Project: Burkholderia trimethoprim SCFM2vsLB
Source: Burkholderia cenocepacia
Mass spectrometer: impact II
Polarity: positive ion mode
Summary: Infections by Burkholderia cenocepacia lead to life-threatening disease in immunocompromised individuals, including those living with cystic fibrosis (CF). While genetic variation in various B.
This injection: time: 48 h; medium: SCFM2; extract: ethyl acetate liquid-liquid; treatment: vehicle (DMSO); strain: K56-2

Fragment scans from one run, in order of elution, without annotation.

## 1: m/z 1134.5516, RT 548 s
(748.379, 1.000);(488.229, 0.637);(284.139, 0.406);(256.145, 0.248);(358.213, 0.102);(70.065, 0.038)

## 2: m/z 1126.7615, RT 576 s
(376.259, 1.000);(377.263, 0.202);(751.509, 0.164)

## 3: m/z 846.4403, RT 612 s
(437.194, 1.000);(119.086, 0.516);(415.212, 0.265);(135.081, 0.164);(432.239, 0.103);(281.139, 0.059)

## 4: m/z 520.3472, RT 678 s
(204.087, 1.000);(138.055, 0.721);(126.055, 0.356);(144.066, 0.239);(186.076, 0.212);(168.066, 0.184);(84.044, 0.079);(98.060, 0.041)

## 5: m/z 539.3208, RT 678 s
(539.320, 1.000);(138.055, 0.938);(242.036, 0.495);(224.023, 0.375);(168.066, 0.222)

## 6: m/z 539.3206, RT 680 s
(539.321, 1.000);(138.055, 0.509);(224.025, 0.279);(198.973, 0.172)

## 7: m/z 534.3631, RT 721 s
(204.087, 1.000);(138.055, 0.767);(126.055, 0.409);(144.066, 0.226);(186.076, 0.219);(168.066, 0.214);(84.044, 0.095);(98.060, 0.047)

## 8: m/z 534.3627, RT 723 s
(204.087, 1.000);(138.055, 0.740);(126.055, 0.403);(168.066, 0.230);(144.066, 0.221);(186.076, 0.207);(84.044, 0.100);(98.060, 0.044)

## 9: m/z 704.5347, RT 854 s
(365.267, 1.000);(362.258, 0.305);(533.396, 0.229);(237.143, 0.103)

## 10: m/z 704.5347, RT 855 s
(365.266, 1.000);(533.394, 0.203);(362.259, 0.193);(237.143, 0.085)

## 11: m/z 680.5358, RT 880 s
(353.267, 1.000);(350.258, 0.503);(515.396, 0.217);(231.144, 0.091)

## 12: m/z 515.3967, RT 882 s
(350.258, 1.000);(231.143, 0.426);(515.395, 0.401);(112.028, 0.302);(223.049, 0.267);(387.243, 0.213);(295.195, 0.184);(313.206, 0.147);(131.002, 0.134);(331.217, 0.084)
